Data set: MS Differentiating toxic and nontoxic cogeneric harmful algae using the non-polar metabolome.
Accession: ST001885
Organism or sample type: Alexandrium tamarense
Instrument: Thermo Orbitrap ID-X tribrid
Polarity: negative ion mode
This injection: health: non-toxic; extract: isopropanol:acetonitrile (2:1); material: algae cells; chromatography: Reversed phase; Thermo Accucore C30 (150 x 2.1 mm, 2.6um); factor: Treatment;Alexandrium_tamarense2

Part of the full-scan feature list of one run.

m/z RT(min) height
797.506 2.12 4.7e5
543.428 2.12 4.7e5
649.432 2.12 4.5e5
783.490 2.12 4.3e5
549.381 2.12 4.2e5
699.505 2.12 4.2e5
619.421 2.12 3.7e5
743.495 2.12 3.1e5
557.442 2.12 2.7e5
655.442 2.13 1.1e6
697.490 2.13 1.0e6
593.405 2.13 9.7e5
585.437 2.13 9.3e5
635.453 2.13 8.8e5
535.402 2.13 8.5e5
751.500 2.13 8.0e5
684.432 2.13 7.4e5
707.474 2.13 6.3e5
741.479 2.13 6.0e5
665.427 2.13 5.9e5
682.462 2.13 5.8e5
524.369 2.13 5.7e5
735.505 2.13 5.6e5
695.437 2.13 5.6e5
635.416 2.13 5.3e5
657.458 2.13 5.0e5
797.542 2.13 4.9e5
812.941 2.13 4.8e5
439.286 2.13 4.7e5
677.463 2.13 4.4e5
735.469 2.13 4.3e5
839.553 2.13 4.1e5
621.400 2.13 3.7e5
699.432 2.13 3.7e5
735.409 2.13 3.5e5
751.464 2.13 3.4e5
721.453 2.13 3.1e5
700.472 2.13 2.9e5
785.542 2.13 2.9e5
550.421 2.13 2.7e5
705.495 2.13 2.6e5
833.436 2.14 1.2e6
655.479 2.14 9.9e5
854.543 2.14 7.0e5
598.404 2.14 6.5e5
855.547 2.14 6.4e5
568.393 2.14 6.1e5
285.207 2.14 5.2e5
712.472 2.14 4.1e5
486.352 2.14 3.9e5
766.353 2.14 3.9e5
591.426 2.14 3.2e5
827.553 2.14 3.2e5
600.456 2.14 3.0e5
615.411 2.14 2.9e5
413.364 2.15 1.2e6
679.479 2.15 1.1e6
641.463 2.15 1.0e6
424.351 2.15 7.4e5
709.453 2.15 6.8e5
810.536 2.15 6.6e5
783.526 2.15 6.1e5
753.410 2.15 5.9e5
753.479 2.15 5.7e5
685.489 2.15 5.5e5
765.355 2.15 5.4e5
671.474 2.15 5.2e5
605.442 2.15 4.7e5
662.346 2.15 4.5e5
614.435 2.15 4.2e5
853.568 2.15 4.0e5
837.537 2.15 3.6e5
311.259 2.15 3.3e5
737.448 2.15 3.3e5
785.506 2.15 3.1e5
665.463 2.16 1.0e6
723.505 2.16 9.1e5
452.347 2.16 8.6e5
741.516 2.16 6.6e5
781.511 2.16 6.2e5
429.286 2.16 5.6e5
519.301 2.16 5.5e5
727.464 2.16 4.9e5
809.542 2.16 4.7e5
423.291 2.16 4.4e5
763.500 2.16 4.4e5
1005.507 2.16 3.8e5
491.375 2.16 3.8e5
768.499 2.16 3.4e5
528.436 2.16 3.4e5
821.542 2.16 3.1e5
723.417 2.16 2.9e5
501.196 2.17 1.3e6
747.367 2.17 9.5e5
571.421 2.17 6.9e5
636.456 2.17 3.7e5
481.427 2.17 3.1e5
395.262 2.18 1.1e6
355.321 2.18 9.9e5
681.296 2.18 6.5e5
471.406 2.18 5.0e5
425.364 2.18 1.2e6
879.478 2.19 1.2e6
539.233 2.19 6.7e5
755.426 2.19 6.6e5
439.274 2.19 6.4e5
961.517 2.19 5.5e5
667.168 2.19 5.0e5
1262.384 2.19 4.0e5
847.452 2.19 3.0e5
487.320 2.20 1.1e6
767.426 2.20 5.6e5
909.409 2.20 3.8e5
1061.465 2.20 3.6e5
533.317 2.21 6.6e5
344.080 2.21 5.7e5
389.283 2.21 3.5e5
560.380 2.21 2.5e5
170.833 2.22 6.5e5
301.217 2.22 4.6e5
168.836 2.22 3.5e5
703.338 2.22 2.9e5
483.301 2.22 2.0e5
803.426 2.23 8.6e5
862.938 2.24 1.1e6
427.380 2.24 3.9e5
586.440 2.24 2.2e5
377.142 2.25 1.2e6
685.398 2.25 8.1e5
912.935 2.25 7.1e5
231.932 2.25 5.7e5
703.145 2.25 5.1e5
503.352 2.25 4.3e5
573.356 2.25 3.4e5
851.553 2.25 3.2e5
865.569 2.25 2.8e5
849.573 2.25 2.6e5
603.403 2.25 2.2e5
711.505 2.26 9.3e5
825.444 2.26 8.1e5
668.482 2.26 5.4e5
501.336 2.26 4.0e5
691.479 2.26 3.8e5
641.406 2.26 3.7e5
435.348 2.26 3.0e5
883.579 2.26 3.0e5
657.494 2.26 2.9e5
398.336 2.27 9.7e5
547.332 2.27 8.0e5
277.218 2.27 4.7e5
466.399 2.27 2.6e5
371.280 2.27 2.4e5
625.341 2.27 2.4e5
430.318 2.28 6.8e5
629.322 2.28 6.5e5
367.322 2.28 3.1e5
784.522 2.29 8.3e5
285.244 2.29 4.2e5
426.367 2.29 3.7e5
1025.489 2.29 2.9e5
989.548 2.29 4.1e5
1021.566 2.29 3.1e5
705.495 2.29 2.8e5
631.398 2.29 2.4e5
1017.543 2.30 1.1e6
549.417 2.30 7.0e5
643.421 2.31 6.2e5
593.346 2.31 4.7e5
343.285 2.31 3.6e5
600.456 2.31 3.0e5
835.594 2.31 2.7e5
821.542 2.31 2.3e5
667.479 2.32 1.3e6
449.364 2.32 1.2e6
540.436 2.32 1.1e6
655.338 2.32 1.0e6
696.514 2.32 7.6e5
767.532 2.32 7.5e5
733.392 2.32 5.6e5
779.532 2.32 5.5e5
327.127 2.32 5.4e5
712.509 2.32 5.4e5
657.336 2.32 4.0e5
752.540 2.32 4.0e5
650.472 2.32 3.2e5
810.582 2.32 2.9e5
601.387 2.32 2.9e5
473.341 2.32 2.7e5
536.405 2.32 2.5e5
626.472 2.33 8.9e5
656.333 2.33 5.8e5
962.932 2.33 4.4e5
879.584 2.33 2.5e5
877.499 2.34 6.6e5
619.361 2.34 6.1e5
749.521 2.34 4.8e5
823.558 2.34 4.4e5
591.357 2.34 3.5e5
517.368 2.34 3.0e5
766.519 2.34 3.0e5
